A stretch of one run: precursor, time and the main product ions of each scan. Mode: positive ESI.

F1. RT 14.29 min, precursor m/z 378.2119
114.063 100
360.378 94
361.206 70
115.098 45
97.088 40
157.188 31
111.115 30
248.229 28
123.109 28
318.249 26

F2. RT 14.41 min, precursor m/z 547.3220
529.497 100
528.630 44
530.364 37
262.226 22
417.263 19
489.290 16
487.375 15
503.305 14
471.423 13
512.308 13

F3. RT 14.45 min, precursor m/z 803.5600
219.174 100
220.177 80
184.073 21
221.181 16
123.043 7
278.692 5
718.867 5
649.164 4
733.779 4
412.960 4

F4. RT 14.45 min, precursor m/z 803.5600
219.148 100
220.140 83
786.533 72
785.417 23
221.167 20
730.517 13
729.568 7
203.108 7
204.230 4
562.288 4

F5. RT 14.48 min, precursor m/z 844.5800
844.576 100
784.376 22
826.679 21
724.610 18
825.917 15
759.258 12
785.388 12
786.637 12
781.201 12
809.602 10

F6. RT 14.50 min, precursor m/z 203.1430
161.063 100
143.152 72
157.071 17
159.147 17
133.095 15
162.133 15
147.151 12
188.197 11
187.234 9
119.150 6

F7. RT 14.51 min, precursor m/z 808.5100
808.515 100
370.174 48
589.345 42
371.177 35
152.007 20
588.341 17
241.157 11
219.175 11
590.347 8
220.178 6

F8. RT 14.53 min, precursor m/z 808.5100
808.499 100
589.460 57
588.516 23
370.270 21
371.222 15
590.423 12
241.243 3
372.192 2
242.250 2

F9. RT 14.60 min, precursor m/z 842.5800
712.655 100
825.070 84
834.181 68
601.593 62
381.295 52
768.105 49
516.355 47
774.927 44
811.182 36
806.576 36

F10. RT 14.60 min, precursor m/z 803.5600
219.174 100
220.178 77
221.180 18
184.073 9
497.413 2
102.067 2
578.284 2
664.883 2
653.491 2
290.250 2

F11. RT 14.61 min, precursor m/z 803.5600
219.151 100
220.157 76
786.595 56
785.862 21
221.167 19
730.571 12
729.707 6
203.165 5
562.241 5
204.127 4

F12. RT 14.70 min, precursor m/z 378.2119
360.303 100
361.289 62
99.107 47
115.103 29
113.068 28
157.124 26
248.164 25
141.169 24
123.142 20
318.287 18

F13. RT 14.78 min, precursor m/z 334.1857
317.164 100
316.254 48
169.090 27
97.059 22
299.215 18
113.014 16
99.113 15
157.132 15
274.323 14
167.120 14

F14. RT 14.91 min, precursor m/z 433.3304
275.093 100
289.066 94
141.130 70
127.066 59
415.349 49
85.094 37
416.282 34
293.123 19
307.240 18
99.101 18

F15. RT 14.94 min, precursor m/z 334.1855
317.188 100
316.302 88
97.134 29
169.068 27
113.114 25
171.099 25
157.155 24
101.088 22
123.120 20
99.042 18

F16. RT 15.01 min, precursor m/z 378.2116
360.243 100
361.213 95
99.043 53
115.105 48
157.060 40
97.068 40
141.180 31
101.017 28
248.190 27
123.099 26

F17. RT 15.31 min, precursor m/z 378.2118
360.244 100
361.267 90
157.145 56
248.171 54
115.105 53
113.055 45
111.064 43
318.203 41
343.214 33
141.117 28

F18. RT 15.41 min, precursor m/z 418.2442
401.255 100
275.141 60
127.099 38
402.232 24
363.233 22
359.260 22
293.176 19
149.089 14
361.191 13
289.146 12

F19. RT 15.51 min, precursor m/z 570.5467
272.314 100
225.207 46
553.449 30
254.309 18
328.368 17
496.576 15
135.110 8
552.411 7
149.113 5
137.101 5

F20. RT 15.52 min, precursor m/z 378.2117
360.291 100
361.209 69
115.077 62
99.033 57
369.457 54
97.068 51
157.125 50
248.211 43
113.097 39
123.109 32

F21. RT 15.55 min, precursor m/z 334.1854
317.178 100
316.228 65
171.186 25
169.048 23
97.070 22
157.112 19
99.138 16
299.247 16
149.181 15
115.139 15

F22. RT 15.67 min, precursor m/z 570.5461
272.311 100
225.219 46
553.562 24
328.380 14
496.574 12
271.322 8
135.117 8
552.578 5
137.110 5
121.104 5

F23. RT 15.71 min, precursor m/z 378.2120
360.269 100
361.218 62
99.103 44
115.105 44
157.153 44
97.077 36
318.088 24
113.095 24
141.128 23
248.124 22

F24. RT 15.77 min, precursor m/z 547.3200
529.529 100
530.393 52
528.755 47
459.326 25
487.341 23
417.394 18
511.390 15
489.496 15
512.377 14
538.469 14

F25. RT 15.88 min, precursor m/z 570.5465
272.335 100
225.234 47
514.346 26
254.278 20
328.356 18
496.598 12
553.455 8
271.337 7
149.144 5
513.404 4

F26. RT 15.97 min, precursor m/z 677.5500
184.073 100
185.077 27
186.078 11
125.000 3

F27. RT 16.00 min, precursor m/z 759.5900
184.073 100
281.048 14
123.042 14
299.062 11
185.078 10
700.464 8
137.057 7
699.455 7
416.045 7
550.940 7

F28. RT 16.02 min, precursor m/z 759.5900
741.463 100
699.636 81
629.493 62
700.533 55
742.466 50
504.114 43
184.031 34
281.077 33
574.584 32
729.506 30

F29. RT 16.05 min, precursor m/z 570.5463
272.302 100
225.205 46
328.337 19
254.322 18
496.561 12
135.116 8
271.342 8
149.160 4

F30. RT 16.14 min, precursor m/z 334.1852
317.212 100
316.165 61
101.069 29
169.167 20
113.121 20
97.064 19
215.106 19
299.156 18
149.158 18
109.098 18

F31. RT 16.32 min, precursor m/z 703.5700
184.100 100
184.985 20
684.607 12
685.574 6
186.005 4

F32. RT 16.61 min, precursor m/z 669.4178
311.296 100
611.443 97
651.630 90
539.380 83
283.316 52
609.615 49
425.229 44
595.392 39
481.334 35
367.222 32

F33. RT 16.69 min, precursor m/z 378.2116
360.284 100
99.134 58
361.263 54
97.106 52
157.025 40
248.262 32
115.065 29
101.125 27
113.152 26
359.323 25

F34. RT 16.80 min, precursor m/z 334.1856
317.167 100
316.209 67
215.229 26
169.034 22
157.116 22
274.272 19
149.079 19
115.095 17
99.084 16
167.166 16

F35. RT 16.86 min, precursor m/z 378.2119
360.303 100
361.157 77
99.061 50
113.051 41
157.029 39
115.051 38
248.205 28
123.093 28
318.319 27
101.089 25

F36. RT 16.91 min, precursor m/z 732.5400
184.062 100
185.045 28
186.035 9
715.594 8
591.598 5
714.658 2

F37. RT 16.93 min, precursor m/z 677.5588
184.041 100
659.622 10
621.453 9
547.501 2

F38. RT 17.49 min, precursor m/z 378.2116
378.207 100
360.249 32
361.244 29
99.086 18
97.082 13
115.143 13
248.102 12
113.115 12
141.073 12
157.181 11

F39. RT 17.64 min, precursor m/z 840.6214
782.578 100
780.485 15
655.657 13
781.479 13
502.379 12
657.550 10
805.734 7
804.702 6
822.843 5
823.673 5

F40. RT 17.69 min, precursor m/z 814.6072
184.073 100
502.330 24
629.545 9
503.331 8
342.306 5
796.564 5
341.305 4
125.000 4
185.077 4
524.314 4

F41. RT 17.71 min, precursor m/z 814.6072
629.651 100
756.723 53
628.694 18
779.658 13
673.822 12
627.656 11
796.734 10
502.426 8
754.707 8
797.740 7

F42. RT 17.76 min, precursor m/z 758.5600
184.057 100
185.028 22
186.025 6

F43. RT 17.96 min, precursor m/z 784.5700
184.036 100
185.003 17
725.547 5
724.625 5
186.019 3

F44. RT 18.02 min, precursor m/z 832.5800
184.010 100
773.635 8
355.013 6
814.627 5
815.630 4
714.470 3

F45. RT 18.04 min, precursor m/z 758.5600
184.034 100
185.040 27
698.464 20
502.929 9
186.025 9
535.563 7
740.731 6
281.024 5
741.659 4
428.990 3

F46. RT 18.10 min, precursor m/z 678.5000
537.478 100
184.073 22
535.471 13
536.475 12
678.508 9
133.087 7
109.101 5
95.085 4
291.229 3
209.190 3

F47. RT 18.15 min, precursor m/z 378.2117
360.138 100
361.267 62
97.101 39
99.068 33
115.129 32
248.256 29
157.207 28
123.155 25
318.253 21
113.092 19

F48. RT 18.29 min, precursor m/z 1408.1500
704.662 100
703.758 87
887.775 78
886.834 57
705.627 20
888.734 19
718.690 4
717.691 3
685.716 3
686.709 3

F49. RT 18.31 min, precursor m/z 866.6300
808.648 100
807.585 22
828.573 18
848.607 8
849.566 6
806.442 3
831.622 3
829.690 2

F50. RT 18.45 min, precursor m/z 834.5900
184.062 100
185.047 22
186.065 7
775.732 2

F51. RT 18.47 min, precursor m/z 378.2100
360.284 100
361.267 99
99.131 61
115.076 44
157.070 44
97.029 35
248.180 30
113.123 29
141.137 27
111.134 23

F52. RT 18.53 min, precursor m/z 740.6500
184.107 100
710.907 32
185.072 23
722.773 13
186.066 7
599.603 5
721.848 4
520.620 2

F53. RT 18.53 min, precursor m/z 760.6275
577.563 100
701.556 50
578.567 12
146.982 12
702.561 7
760.629 4
537.571 3
555.582 3

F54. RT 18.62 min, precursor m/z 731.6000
184.050 100
185.058 28
713.633 16
186.066 11

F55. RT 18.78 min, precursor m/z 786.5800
184.073 100
185.077 38
186.078 35
187.081 7
645.484 5
125.000 4

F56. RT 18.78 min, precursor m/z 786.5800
184.064 100
185.068 36
186.048 30
743.595 15
645.587 11
187.106 6

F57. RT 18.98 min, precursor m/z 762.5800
184.073 100
186.078 45
185.077 44
187.081 9
125.000 4

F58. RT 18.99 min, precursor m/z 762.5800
184.058 100
186.051 42
185.068 40
187.028 10

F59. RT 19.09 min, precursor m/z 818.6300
184.076 100
760.664 23
780.651 17
759.711 5
781.631 2

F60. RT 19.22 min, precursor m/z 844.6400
184.073 100
623.499 19
601.520 16
146.982 16
822.536 15
502.329 13
504.343 8
600.301 7
400.283 7
190.780 6

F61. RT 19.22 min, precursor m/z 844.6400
806.710 100
786.749 82
785.680 31
807.697 22
661.646 5
184.057 4
784.538 3
826.890 3
815.696 2

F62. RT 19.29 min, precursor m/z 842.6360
659.501 100
146.982 49
184.073 37
637.521 22
669.199 9
655.965 7
318.135 6
123.977 6
162.204 6
690.845 6

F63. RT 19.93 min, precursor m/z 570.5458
272.341 100
225.257 42
553.471 34
496.558 17
328.399 16
135.169 8
149.101 8
311.319 7
123.165 6
514.686 5

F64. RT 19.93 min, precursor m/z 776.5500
146.982 100
184.073 78
593.532 62
592.529 56
717.526 48
571.550 31
716.521 27
185.077 25
186.077 25
570.549 22

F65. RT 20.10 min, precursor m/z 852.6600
794.760 100
793.624 54
490.374 35
669.518 19
835.741 14
834.823 13
792.813 12
283.332 10
464.527 8
808.777 6

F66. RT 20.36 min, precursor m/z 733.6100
184.073 100
185.077 25
186.078 10

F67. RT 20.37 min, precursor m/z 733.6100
184.098 100
185.076 30
715.653 17
186.102 11
609.656 3

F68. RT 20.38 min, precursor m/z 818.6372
760.659 100
184.020 15
759.584 10
690.202 3
800.287 2

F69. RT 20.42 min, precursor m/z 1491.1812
943.681 100
760.664 71
731.636 55
774.634 9
745.688 4
713.715 2
944.344 2

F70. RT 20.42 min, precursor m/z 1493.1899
944.783 100
761.691 63
945.751 58
943.765 55
732.712 45
760.665 39
731.727 31
762.709 27
733.784 20
775.701 8

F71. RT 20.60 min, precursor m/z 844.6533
786.667 100
184.136 22
785.605 11
784.741 9
504.388 8
809.682 7
659.714 7
526.398 4
505.473 3
588.325 3

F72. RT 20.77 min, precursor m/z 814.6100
184.073 100
185.077 34
186.078 27
673.516 5
187.081 5
125.000 4

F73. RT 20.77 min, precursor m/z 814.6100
184.079 100
185.078 42
186.063 32
771.559 23
673.618 16
187.061 6

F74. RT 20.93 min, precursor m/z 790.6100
184.073 100
185.077 41
186.078 37
187.081 7
125.000 3

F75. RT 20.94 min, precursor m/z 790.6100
184.033 100
185.054 46
186.070 41
187.079 9

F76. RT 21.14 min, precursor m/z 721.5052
184.143 100
703.666 90
563.395 80
702.947 77
661.566 76
663.534 47
686.443 36
574.631 34
280.319 31
283.325 29

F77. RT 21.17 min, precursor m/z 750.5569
184.073 100
185.077 25
146.982 20
626.519 9
186.077 7
625.514 6
604.540 5
551.322 4
603.536 3
125.000 3

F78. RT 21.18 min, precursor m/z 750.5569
625.614 100
626.593 70
184.075 66
185.086 14
663.547 12
651.623 6
390.380 6
732.697 6
603.686 3
364.339 3

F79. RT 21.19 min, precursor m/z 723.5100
664.504 100
663.466 59
599.565 43
625.629 41
705.372 32
598.655 22
706.492 21
577.641 8
607.380 7
446.104 5

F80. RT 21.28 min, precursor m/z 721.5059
184.073 100
185.077 30
186.077 14
655.937 3
533.937 3
352.186 3
168.033 2
439.655 2
437.310 2
189.072 2

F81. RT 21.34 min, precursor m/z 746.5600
184.069 100
605.605 80
185.066 17
604.612 14
603.555 8
728.786 5
505.499 4
727.763 3
186.114 3

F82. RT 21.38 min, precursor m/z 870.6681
812.735 100
811.707 34
810.699 11
184.160 9
550.349 3
528.461 3
852.826 2
687.693 2

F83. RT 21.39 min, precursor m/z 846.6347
786.590 100
184.004 66
787.552 55
785.704 10
846.624 8
662.604 3

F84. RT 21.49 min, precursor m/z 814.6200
184.047 100
185.056 17
771.576 12
186.068 2

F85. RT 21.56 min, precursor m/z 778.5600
393.351 100
392.388 88
390.358 65
760.706 45
394.360 41
386.322 36
389.379 23
759.669 22
385.309 21
387.336 17

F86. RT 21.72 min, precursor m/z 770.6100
184.075 100
629.660 92
502.398 10
710.654 3
508.477 2

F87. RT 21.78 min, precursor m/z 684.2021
341.018 100
359.028 97
355.070 75
221.085 52
429.089 45
149.045 36
225.043 34
285.009 23
281.051 19
239.095 19

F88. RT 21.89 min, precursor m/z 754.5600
393.341 100
392.400 68
394.337 54
736.665 43
362.310 24
363.316 15
361.299 15
735.698 10
295.319 2

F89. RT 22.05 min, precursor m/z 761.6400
184.091 100
185.055 29
743.721 22
186.006 9
742.794 3

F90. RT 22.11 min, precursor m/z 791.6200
184.073 100
185.077 28
186.078 17
125.000 3

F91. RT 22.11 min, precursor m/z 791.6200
184.091 100
185.057 28
186.070 10

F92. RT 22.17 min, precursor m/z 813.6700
184.040 100
794.737 23
185.051 18
753.586 12
795.735 7
186.052 2

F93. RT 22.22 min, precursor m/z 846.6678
788.733 100
787.662 97
837.433 14
661.764 10
816.512 9
807.902 6
817.473 5
530.448 5
829.293 4
833.820 4

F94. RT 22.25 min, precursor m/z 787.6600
184.048 100
185.108 23
769.704 18
186.076 6
768.793 4

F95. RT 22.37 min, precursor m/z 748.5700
607.615 100
624.638 56
606.689 24
605.693 10

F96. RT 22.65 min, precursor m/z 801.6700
184.059 100
782.820 20
185.059 16
783.831 8
186.065 3

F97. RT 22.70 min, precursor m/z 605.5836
588.675 100
570.651 68
299.287 67
346.400 51
588.006 11
569.790 6
300.253 3
586.831 2

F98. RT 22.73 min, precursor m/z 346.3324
272.317 100
254.279 59
121.073 20
135.074 19
271.258 19
149.186 10
81.104 10
253.269 8
111.141 7
98.127 6

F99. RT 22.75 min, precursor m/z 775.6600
184.068 100
185.052 17
756.755 11
775.655 9
757.722 7
186.122 4
650.625 2

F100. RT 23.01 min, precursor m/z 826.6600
184.037 100
185.057 16
766.701 8
767.722 7
186.062 5
796.629 4
783.747 3

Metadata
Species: Homo sapiens
Mass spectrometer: LTQ Velos ETD
Method: LC-MS/MS lipidomics positive mode
Material: blood plasma
Clinical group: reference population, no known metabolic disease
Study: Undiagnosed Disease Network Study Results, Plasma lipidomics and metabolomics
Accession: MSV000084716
